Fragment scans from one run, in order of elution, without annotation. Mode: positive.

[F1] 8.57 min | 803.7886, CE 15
       M/Z     I(rel)
    70.065         52
    84.081         67
    86.096         65
   110.071         49
   120.081         75
   129.102        100
   136.076         50
   201.120         39
   309.910         44
   555.834         36
   632.344         99
   639.224         55
   657.043         40
   684.841         46
   694.210         64
   708.513         43
   714.568         38
   717.368         48
   746.478         37
   751.005         41
   753.848         49
   754.815         58
   762.930         44
   768.336         45
   771.256         45
   775.776         39
   778.917         42
   779.888         43
   787.121         50
   787.389         64
   788.919         36
   792.164         49
   792.569         41
   795.985         42
   799.081         37
   801.394         57

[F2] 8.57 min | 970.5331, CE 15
       M/Z     I(rel)
    70.065         38
    86.096         40
   129.103         42
   136.075         61
   252.154         61
   699.281         53
   806.649         36
   809.711         40
   813.478         56
   836.858         43
   838.686         44
   838.971         35
   865.087         45
   883.544         55
   900.820         35
   906.496        100
   918.232         39
   918.981         59
   920.326         38
   921.994         36
   924.100         61
   943.498         55
   943.968         39
   945.708         38
   947.092         50
   950.354         52
   950.862         48
   951.571         51
   951.932         39
   954.288         39
   957.305         55
   962.521         39
   963.386         38
   967.298         78
   968.373         47
   968.807         47

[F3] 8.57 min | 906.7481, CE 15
       M/Z     I(rel)
    86.096         32
   110.072         35
   120.081         53
   129.102         39
   136.075         32
   205.825         32
   774.081         33
   779.775         38
   786.756         66
   787.669         52
   810.725         36
   823.558         37
   832.918         44
   834.841         50
   836.171         32
   837.047         46
   838.610         34
   845.077         35
   853.350         53
   854.802         34
   854.980         47
   858.714         78
   858.999         42
   865.319         33
   869.736         34
   871.013         36
   874.413         46
   879.743         75
   884.084         54
   886.712         60
   891.903        100
   893.206         47
   895.522         40
   896.717         34
   898.432         72
   904.462         41

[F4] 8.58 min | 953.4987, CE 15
       M/Z     I(rel)
    70.065         28
    86.096         23
   120.080         28
   129.102         29
   136.076         42
   669.498         48
   765.674         23
   772.820         24
   801.838         28
   838.430         41
   847.329         29
   855.671         37
   864.189         25
   873.053         29
   877.591         32
   901.429         25
   902.912         23
   910.318         37
   910.904         25
   916.977         28
   920.796         36
   922.791         26
   931.773         24
   932.615         29
   937.200         25
   940.553         26
   944.453         66
   944.482         25
   945.485         33
   949.019         26
   950.210         24
   950.568         46
   951.400         32
   951.960         44
   953.492        100

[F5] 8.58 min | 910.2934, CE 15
       M/Z     I(rel)
    70.065         61
    86.097         60
   120.080         75
   129.101         47
   136.076         41
   624.564         56
   705.032         44
   777.516         60
   800.461         43
   806.221         65
   823.716         38
   834.444         43
   835.983         46
   839.611         58
   840.188         71
   840.675         48
   842.409         54
   849.163         45
   852.238         74
   852.676         73
   854.725         54
   859.723         67
   864.124         45
   877.039         82
   882.597         48
   883.600         53
   891.594         41
   896.383         39
   898.746        100
   900.224         52
   901.674         77
   902.509         44
   903.297         37
   903.701         46
   905.896         50
   907.297         52

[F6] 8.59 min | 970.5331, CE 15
       M/Z     I(rel)
   120.080         58
   136.076         49
   147.808         62
   777.786         57
   778.633         45
   794.115         66
   814.177         51
   830.961         60
   837.096         47
   864.894         42
   874.120         44
   881.941         41
   894.362         55
   894.895         56
   895.051         44
   908.595         46
   918.809         57
   920.583         52
   921.076         41
   924.553         50
   938.717         52
   940.166         69
   940.221         72
   940.491         45
   941.216         47
   946.763         48
   949.691         71
   949.934         48
   953.028         91
   957.063         85
   958.257         93
   961.881        100
   963.981         45
   966.629         44
   968.499         44
   968.815         53

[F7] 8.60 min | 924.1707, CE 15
       M/Z     I(rel)
    52.950         38
    62.962         39
    72.920         39
    81.984         70
    94.106         39
   109.935         41
   112.124         56
   117.909         51
   117.978         50
   120.080         45
   129.102         52
   130.912         44
   181.037         42
   183.052         54
   412.791         38
   775.840         56
   786.431         39
   791.050         42
   807.189         62
   810.260         49
   825.856        100
   833.299         44
   845.975         42
   850.743         38
   854.271         43
   885.092         46
   887.383         78
   889.127         61
   894.005         49
   896.887         52
   900.831         44
   903.917         41
   906.133         46
   914.666         52
   917.357         46
   921.288         43

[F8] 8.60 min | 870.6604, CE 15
       M/Z     I(rel)
    70.065         36
    84.081         45
    86.096         52
   101.867         63
   110.071         37
   120.081         62
   129.103         69
   136.075         60
   227.172         54
   573.938         34
   690.489        100
   740.351         42
   749.571         95
   781.838         36
   792.204         38
   803.893         39
   804.609         41
   806.329         34
   813.626         44
   815.043         46
   825.216         55
   832.714         46
   833.397         40
   834.247         73
   845.339         41
   845.548         34
   851.377         38
   853.556         43
   854.637         65
   854.748         37
   858.859         41
   860.876         62
   861.861         37
   865.144         37
   868.622         51
   868.717         38

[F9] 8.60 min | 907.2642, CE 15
       M/Z     I(rel)
    72.081         62
    84.080         45
    86.096         64
   110.071         69
   120.081         81
   129.102         66
   136.075         56
   706.193         50
   745.407         62
   778.059         53
   788.753         60
   791.455         46
   812.898         48
   829.000         56
   835.800        100
   842.895         52
   847.354         49
   848.282         48
   850.003         50
   859.954         45
   868.834         47
   870.932         42
   873.278         54
   876.482         50
   877.544         46
   884.056         41
   884.529         43
   886.327         44
   887.299         61
   891.381         82
   894.477         53
   899.198         48
   899.655         40
   900.800         53
   901.563         56
   904.220         42

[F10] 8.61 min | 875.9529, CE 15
       M/Z     I(rel)
    70.066         34
    84.044         30
    84.081         52
    86.096         49
   120.080         78
   129.102         68
   136.076         58
   159.090         35
   386.834         32
   725.381         58
   726.130        100
   737.709         35
   765.549         37
   775.441         35
   785.551         31
   789.385         39
   793.765         35
   803.621         50
   808.470         34
   811.902         44
   821.302         35
   823.216         50
   831.971         40
   836.750         49
   838.838         42
   844.011         61
   844.191         71
   846.032         32
   851.115         32
   851.442         30
   852.594         33
   855.285         35
   856.771         42
   858.955         33
   871.064         35
   874.175         80

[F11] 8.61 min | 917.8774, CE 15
       M/Z     I(rel)
    70.065         54
    86.096         52
   120.080         79
   136.075         58
   720.905         37
   726.149         42
   740.109         55
   740.418         36
   759.300         38
   763.991         42
   765.550         52
   767.364         37
   781.808         40
   802.857         87
   815.803         48
   823.879         44
   826.298         40
   835.124         39
   849.238         73
   859.742         35
   864.363         37
   885.531         68
   885.643         49
   891.169         35
   894.653         40
   896.922         52
   899.483         46
   902.005         42
   903.138         41
   904.018         37
   907.070         36
   907.331        100
   910.124         40
   911.511         39
   911.921         39
   916.353         37

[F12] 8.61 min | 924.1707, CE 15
       M/Z     I(rel)
    84.081         39
    86.097         56
   120.081         62
   129.102        100
   734.402         50
   745.512         43
   767.925         47
   772.437         48
   776.720         39
   781.094         47
   806.166         39
   815.696         49
   816.323         39
   825.927         45
   835.233         36
   837.496         80
   848.227         54
   856.965         36
   875.369         48
   875.643         40
   881.284         43
   882.336         41
   882.451         43
   884.443         41
   894.506         44
   898.882         46
   899.270         55
   901.950         40
   905.666         46
   905.796         46
   905.919         36
   907.022         60
   907.219         37
   908.316         40
   913.966         57
   922.398         47

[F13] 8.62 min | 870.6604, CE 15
       M/Z     I(rel)
    84.044         49
    84.080         47
    86.097         72
   110.071         52
   120.080         69
   129.102        100
   136.076         90
   240.132         36
   645.387         53
   680.887         68
   708.443         36
   753.093         42
   768.204         39
   769.191         58
   783.282         43
   799.782         44
   800.293         54
   801.313         57
   801.603         46
   820.960         45
   822.381         59
   825.851         86
   827.796         66
   830.464         36
   831.011         57
   836.800         45
   837.812         51
   837.838         56
   846.728         38
   847.594         41
   850.619         91
   850.686         43
   852.443         44
   859.219         45
   861.268         41
   868.814         71

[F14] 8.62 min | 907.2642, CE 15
       M/Z     I(rel)
    84.081         69
    86.097         59
   120.080        100
   129.102         66
   159.093         56
   770.473         42
   775.501         81
   781.593         83
   792.921         57
   808.213         45
   812.443         45
   812.694         42
   814.064         51
   814.874         45
   827.992         65
   837.615         41
   842.032         47
   843.338         53
   844.195         45
   851.772         56
   857.268         42
   861.547         64
   864.552         51
   875.702         47
   881.689         45
   882.091         42
   883.055         53
   886.247         44
   892.519         62
   893.297         46
   893.559         81
   896.464         98
   897.883         47
   903.316         54
   903.688         72
   904.165         47

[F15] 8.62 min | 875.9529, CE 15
       M/Z     I(rel)
    84.081         42
    86.096        100
   110.070         35
   120.081         68
   129.102         50
   136.074         65
   651.462         37
   689.216         59
   729.321         31
   736.796         34
   777.839         31
   782.041         32
   782.853         53
   795.484         31
   795.600         39
   799.931         43
   808.301         90
   813.440         33
   815.004         36
   835.550         32
   837.402         33
   838.485         38
   839.447         61
   840.106         38
   843.723         59
   844.148         30
   852.237         37
   853.517         71
   856.911         43
   857.868         59
   860.524         37
   860.821         34
   865.483         29
   867.399         56
   873.375         33
   874.390         34

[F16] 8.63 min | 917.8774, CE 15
       M/Z     I(rel)
    70.065         37
    84.080         42
    86.096         44
   120.080         45
   129.103         66
   136.075         56
   561.771         33
   763.130         48
   798.235         36
   806.692         33
   809.601         47
   812.827         72
   815.004         65
   815.655         34
   823.307         45
   824.122         41
   834.112         41
   835.266         54
   846.499         33
   853.640         36
   864.707         40
   864.849         33
   872.593         63
   875.670         58
   876.866         39
   879.431         36
   880.468         32
   888.073         36
   889.538         57
   891.233         44
   895.061         43
   912.810        100
   913.217         40
   914.693         33
   915.431         86
   916.163         38

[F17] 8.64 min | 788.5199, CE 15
       M/Z     I(rel)
    50.926         70
    53.979         56
    57.029         70
    59.030         65
    62.910         67
    63.094         62
    63.961         86
    67.986         67
    68.889         56
    69.947         85
    78.100         86
    78.878         75
    84.081         59
    86.096         83
    93.107         67
    97.956         61
   116.945         91
   117.999         73
   123.943         59
   136.064         82
   136.075         55
   145.137         70
   147.961         83
   161.972         65
   161.982         59
   163.153         81
   176.101         64
   178.179         89
   187.918        100
   198.181         57
   240.206         86
   272.142         67
   695.172         60
   755.658         98
   769.662         85
   778.599         85

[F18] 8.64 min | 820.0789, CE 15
       M/Z     I(rel)
    70.066         33
    84.044         35
    84.081         42
    86.096         76
   110.071         33
   120.079         99
   129.103         75
   136.076         44
   159.092         33
   226.119         31
   256.194         57
   600.530         31
   654.413         31
   658.634         32
   696.492         54
   708.844         63
   716.528         34
   746.458         33
   758.802         30
   761.031         30
   768.862         54
   769.821         39
   774.015         51
   774.343         34
   777.834         45
   781.298        100
   788.155         37
   793.173         42
   797.345         38
   799.186         34
   804.025         39
   805.619         77
   806.139         45
   814.520         45
   815.773         42
   817.392         31

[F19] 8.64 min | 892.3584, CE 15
       M/Z     I(rel)
    84.081         74
    86.097         66
   120.080         50
   129.102        100
   136.076         59
   666.224         41
   746.336         63
   754.028         63
   755.875         47
   760.644         36
   766.186         34
   782.039         84
   783.003         60
   788.550         34
   793.314         37
   798.691         42
   801.433         71
   811.376         37
   812.674         49
   814.874         39
   818.849         92
   819.428         48
   820.514         51
   830.937         68
   867.520         50
   870.454         36
   872.911         53
   876.458         36
   878.210         34
   880.306         34
   881.516         33
   882.419         34
   884.332         49
   886.054         37
   887.309         36
   890.466         37

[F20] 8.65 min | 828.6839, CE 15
       M/Z     I(rel)
    70.065         32
    84.081         39
    86.097         58
    91.054         35
   110.072         58
   120.081         40
   129.102         72
   136.076         86
   159.091         36
   226.118         29
   240.134         29
   561.480         35
   684.847         32
   696.142         41
   706.426         33
   724.842         37
   728.445        100
   737.590         42
   748.399         33
   749.671         35
   750.922         50
   762.411         28
   774.966         97
   775.623         33
   780.525         29
   788.150         41
   788.243         42
   796.412         30
   796.562         42
   801.549         45
   802.680         42
   805.234         28
   805.804         31
   809.995         37
   814.716         49
   818.214         46

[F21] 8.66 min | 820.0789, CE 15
       M/Z     I(rel)
    70.066         38
    84.081         76
    86.096         71
   110.072         47
   120.081         67
   129.103        100
   136.075         95
   183.148         33
   645.842         40
   665.364         34
   679.233         40
   700.177         46
   710.782         34
   712.526         35
   713.361         33
   735.294         37
   748.278         50
   751.371         35
   762.640         52
   763.324         56
   776.712         36
   781.117         53
   783.901         50
   785.436         36
   786.319         65
   788.267         33
   792.404         37
   800.936         33
   802.111         34
   802.495         38
   803.608         62
   804.545         49
   807.933         42
   808.852         44
   814.694         35
   818.315         46

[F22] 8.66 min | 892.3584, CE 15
       M/Z     I(rel)
    84.044         37
    84.081         77
    86.096        100
   120.081         68
   129.102         65
   136.074         35
   218.838         54
   684.350         31
   697.530         53
   801.632         32
   803.658         32
   815.292         63
   815.815         34
   823.786         62
   823.835         38
   830.481         37
   832.495         56
   837.052         41
   844.565         35
   852.888         35
   855.389         53
   860.648         55
   865.917         34
   870.934         33
   877.763         33
   879.502         35
   879.653         60
   879.820         52
   880.202         37
   881.802         50
   883.424         69
   883.678         49
   887.493         63
   888.077         35
   888.506         63
   889.421         78

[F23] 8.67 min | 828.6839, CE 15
       M/Z     I(rel)
    70.065         77
    84.080        100
    86.096         89
   110.072         33
   120.081         45
   129.101         68
   136.075         59
   336.655         42
   660.996         34
   708.460         33
   709.672         31
   714.183         41
   735.993         74
   762.291         51
   765.290         39
   766.508         31
   766.579         76
   774.498         31
   775.295         41
   775.958         44
   787.673         34
   787.830         45
   792.297         54
   796.216         36
   797.297         85
   797.349         39
   798.132         43
   803.201         31
   803.524         51
   811.584         39
   814.099         58
   815.568         39
   817.740         34
   819.876         35
   823.978         50
   825.586         59

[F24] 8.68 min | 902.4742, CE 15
       M/Z     I(rel)
    59.028         69
    63.979         60
    67.096         65
    74.030         58
    77.878         73
    80.001         62
    84.006         55
    86.097         57
    89.102         55
    92.106         92
   108.104         60
   120.080         62
   150.173         55
   177.798         72
   200.773         52
   238.239         70
   733.014         57
   752.040         84
   774.534        100
   778.191         73
   779.335         59
   781.417         50
   800.286         75
   812.082         72
   819.323         73
   837.393         90
   839.265         52
   855.696         56
   864.573         62
   864.965         53
   872.822         61
   873.872         65
   875.137         51
   876.686         65
   883.865         58
   891.522         64

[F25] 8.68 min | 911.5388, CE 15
       M/Z     I(rel)
    86.097         43
   110.071         45
   120.081         50
   129.102         43
   136.075         53
   735.423         51
   743.627         50
   750.808         43
   754.022        100
   755.998         43
   772.616         45
   776.172         43
   779.514         53
   779.945         49
   783.875         49
   787.705         52
   788.374         52
   799.471         47
   820.530         47
   820.742         46
   829.818         47
   840.740         47
   849.378         56
   850.537         42
   852.447         50
   863.276         75
   866.111         52
   872.148         65
   872.965         48
   882.049         67
   888.872         54
   898.892         56
   899.478         51
   900.694         73
   905.699         44
   906.153         71

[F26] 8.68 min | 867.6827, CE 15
       M/Z     I(rel)
    70.065         63
    84.080         54
    86.097         60
   120.080         88
   129.100         57
   129.103         74
   136.076         66
   660.148         48
   723.636         42
   730.372         83
   735.571         53
   746.437         49
   758.150         44
   768.415         41
   774.258         61
   783.241         41
   787.640         45
   799.018         55
   799.340         40
   803.204         79
   815.917         57
   815.982         46
   820.210         72
   829.849         80
   835.567         53
   835.803         57
   844.640         60
   850.412         61
   854.364         48
   856.348         41
   857.203         48
   859.243         50
   860.934         54
   863.289         49
   863.949         43
   864.935        100

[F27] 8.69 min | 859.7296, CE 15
       M/Z     I(rel)
    70.065         60
    84.081         77
    86.096        100
   110.071         44
   120.081         92
   129.102         90
   136.075         80
   159.091         68
   723.031         49
   765.609         87
   766.787         83
   781.221         43
   784.066         51
   785.397         72
   798.955         39
   801.240         64
   802.496         96
   806.623         47
   820.943         44
   827.128         52
   828.023         43
   830.171         62
   831.484         38
   835.933        100
   836.467         39
   841.328         65
   842.399         77
   846.151         43
   847.528         60
   847.959         89
   848.077         60
   850.284         41
   852.320         57
   852.361         68
   853.472         56
   855.012         47

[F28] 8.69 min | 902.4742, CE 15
       M/Z     I(rel)
    70.065         49
    86.096         54
   120.081         71
   129.102         79
   136.075         64
   159.092         41
   748.528         41
   756.899         43
   760.387         41
   800.987         43
   801.103        100
   809.233         42
   818.780         45
   821.670         45
   828.248         50
   840.510         61
   845.613         40
   846.327         48
   850.832         42
   851.788         64
   854.872         85
   856.158         38
   859.421         88
   873.456         46
   878.483         67
   878.789         40
   883.082         59
   883.734         48
   886.650         51
   890.019         41
   891.534         42
   896.998         50
   899.395         44
   900.198         48
   900.327         44
   900.925         59

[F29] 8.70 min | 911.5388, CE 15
       M/Z     I(rel)
    70.065         40
    86.096         43
   120.081         61
   129.103         75
   136.075         45
   668.627         33
   669.899         43
   685.961         67
   741.614         37
   791.979         39
   792.779         33
   807.125         44
   823.050         42
   836.478         34
   839.711         35
   845.784         44
   845.809         38
   856.493         32
   869.575         42
   877.481         48
   880.743         32
   881.506         38
   885.844         35
   890.380         58
   891.397         50
   893.578        100
   894.820         37
   896.737         57
   899.597         59
   900.243         64
   900.967         32
   902.835         54
   903.435         50
   905.318         43
   905.567         47
   906.633         43

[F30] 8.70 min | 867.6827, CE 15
       M/Z     I(rel)
    70.065         52
    84.081         61
    86.096         49
   120.081        100
   129.102         66
   136.075         68
   681.522         36
   682.401         60
   702.371         39
   709.032         70
   732.455         41
   742.587         66
   754.544         49
   756.630         47
   757.723         45
   774.475         37
   784.733         57
   787.118         41
   802.201         69
   806.372         44
   809.618         78
   810.812         58
   815.405         96
   825.353         46
   831.259         45
   832.392         88
   833.340         50
   834.624         35
   839.256         37
   845.492         59
   849.777         52
   852.267         57
   852.682         36
   858.436         91
   863.209         37
   866.175         45

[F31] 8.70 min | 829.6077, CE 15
       M/Z     I(rel)
    70.065         38
    84.080         56
    86.096         78
   110.072         47
   120.081         63
   129.102         52
   136.075         58
   641.813         36
   679.412         32
   687.617         34
   707.405         32
   712.524         39
   744.217         33
   748.618         42
   750.853        100
   751.767         56
   758.656         42
   772.517         54
   780.417         43
   790.744         61
   798.729         34
   802.730         37
   802.931         33
   807.138         45
   810.755         39
   813.173         37
   818.995         50
   819.421         40
   819.743         50
   820.191         45
   821.330         57
   822.922         33
   823.994         63
   824.417         47
   824.860         41
   825.788         34

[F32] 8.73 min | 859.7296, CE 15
       M/Z     I(rel)
    70.065         38
    84.081         38
    86.097         52
   110.071         33
   120.080        100
   129.103         37
   666.611         42
   684.913         36
   733.879         33
   742.659         47
   747.109         49
   748.392         51
   754.468         58
   784.444         41
   798.099         42
   798.657         31
   803.623         32
   810.519         42
   811.074         67
   813.357         48
   813.417         42
   813.459         38
   817.054         38
   821.796         37
   826.346         41
   831.612         34
   833.453         33
   835.450         35
   835.939         37
   840.644         32
   843.008         84
   844.291         32
   850.902         32
   851.974         33
   857.301         39
   858.135         36

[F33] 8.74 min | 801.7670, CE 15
       M/Z     I(rel)
    52.916         57
    53.968         89
    59.936         74
    60.893         64
    61.005         54
    61.047        100
    65.050         92
    65.957         99
    69.947         50
    70.918         52
    72.083         66
    77.110         48
    81.884         49
    84.916         80
    86.096         78
    86.893         67
    95.014         57
    96.960         68
   114.097         96
   124.047         74
   129.072         65
   135.013         69
   135.992         87
   163.176         75
   173.909         64
   193.037         79
   231.793         52
   473.955         54
   648.322         47
   708.260         47
   721.946         95
   758.446         51
   758.698         59
   759.626         71
   777.882         59
   781.341         56

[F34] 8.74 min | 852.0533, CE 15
       M/Z     I(rel)
    70.066         62
    84.081         76
    86.096         79
   120.081         83
   129.103         94
   136.077         40
   256.273         74
   713.138         39
   717.226         47
   746.572         47
   752.361         39
   773.787         41
   777.611         57
   780.232         43
   784.940         56
   785.713         42
   794.755         43
   795.618         40
   806.625         56
   812.737         54
   814.418         48
   817.370         42
   823.048         41
   826.577         46
   827.018         65
   828.627         94
   829.115         47
   829.614         46
   837.161         40
   838.125         67
   838.685         41
   839.795         47
   845.655         60
   847.243        100
   847.258         72
   848.496         48

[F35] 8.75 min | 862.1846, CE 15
       M/Z     I(rel)
    70.065         29
    84.080         34
    86.096         44
   120.080         23
   129.101         43
   136.076         57
   685.388         27
   692.215         25
   694.670         24
   714.365         58
   729.052         50
   739.146         22
   753.227         29
   762.291         36
   767.503         22
   774.413         39
   786.658         47
   787.640         27
   793.394         24
   805.919         35
   820.424         24
   821.763         63
   824.556         28
   827.398         37
   830.604         32
   837.168         23
   852.707         30
   853.741         22
   854.334         23
   856.477         27
   856.526         23
   857.005         28
   857.097         22
   858.723         47
   858.762         30
   862.183        100

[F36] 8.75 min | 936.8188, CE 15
       M/Z     I(rel)
    86.096         67
   120.081         69
   129.103         53
   136.075         55
   141.977         62
   204.922         46
   245.848         73
   802.792         58
   810.328         42
   827.772         57
   829.579         47
   832.473         72
   833.326         56
   842.725         51
   849.452         42
   850.811         55
   851.491         55
   859.697         51
   864.186         44
   866.073         45
   873.250         62
   883.617         60
   887.076         48
   893.965         42
   894.379         70
   895.398         48
   896.686         50
   897.716         88
   900.350         83
   904.269         44
   908.866         67
   915.622         49
   917.805         42
   918.947         70
   933.890        100
   935.199         47

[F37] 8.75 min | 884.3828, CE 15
       M/Z     I(rel)
    70.065         40
    84.081         39
    86.096         56
   120.081         70
   129.103         40
   136.076         47
   735.686         62
   762.719         44
   775.542         31
   779.463         31
   785.006         38
   801.412         56
   815.976         41
   820.229         41
   821.176         30
   831.441         48
   835.536         31
   835.644         46
   835.729         39
   846.833         31
   848.718         54
   848.977         35
   851.227         38
   852.137         49
   858.990         34
   863.039         60
   863.514         39
   867.598         32
   868.438         30
   872.476        100
   872.653         58
   875.769         33
   876.827         37
   879.967         34
   880.810         34
   881.524         33

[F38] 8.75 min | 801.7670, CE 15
       M/Z     I(rel)
    70.065         44
    72.081         34
    84.080         46
    86.097         83
   110.070         37
   120.080         59
   129.103         44
   136.074         73
   652.557         38
   661.474         35
   680.047         32
   691.114         38
   708.786         43
   712.178         34
   719.375         39
   724.754         42
   728.212         38
   734.167         31
   749.676         34
   751.497         67
   755.535         40
   760.179         40
   760.694         57
   762.876         50
   770.739         32
   772.202         41
   779.793         36
   782.951         62
   786.939         32
   789.152         31
   789.301         44
   789.656         34
   791.848         57
   794.840         38
   798.270         40
   798.741        100

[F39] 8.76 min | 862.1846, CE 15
       M/Z     I(rel)
    70.065         43
    72.081         41
    84.080         35
    86.096         61
   110.072         36
   120.081         39
   129.102         69
   136.076         53
   687.069         49
   697.837         45
   704.273         37
   738.623         49
   756.674         33
   770.751         41
   771.958         36
   779.754         38
   788.336         44
   797.830         37
   801.518         34
   803.057         33
   809.723         40
   813.998         45
   818.496         42
   821.472         32
   825.425         34
   827.483         34
   830.787         29
   832.066         35
   837.718         53
   844.210        100
   849.010         32
   851.700         32
   851.775         69
   852.747         66
   856.310         32
   856.515         33

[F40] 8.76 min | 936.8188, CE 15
       M/Z     I(rel)
    70.065         44
    86.097         53
   110.071         49
   120.080         90
   129.103         48
   136.075         57
   657.506         53
   726.903         58
   732.027         43
   752.942         71
   767.015         51
   783.801         43
   849.652         45
   861.417         72
   867.354         53
   873.994         52
   874.357         49
   880.649         42
   891.825         63
   892.331         44
   894.781         44
   897.989         50
   904.734         66
   906.474         45
   908.490         59
   914.369         87
   919.820         77
   925.459         57
   927.056         48
   928.081         45
   928.970         45
   930.372         49
   932.129        100
   933.223         47
   933.518         70
   934.862         58

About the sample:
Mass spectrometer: Waters SYNAPT G2-S
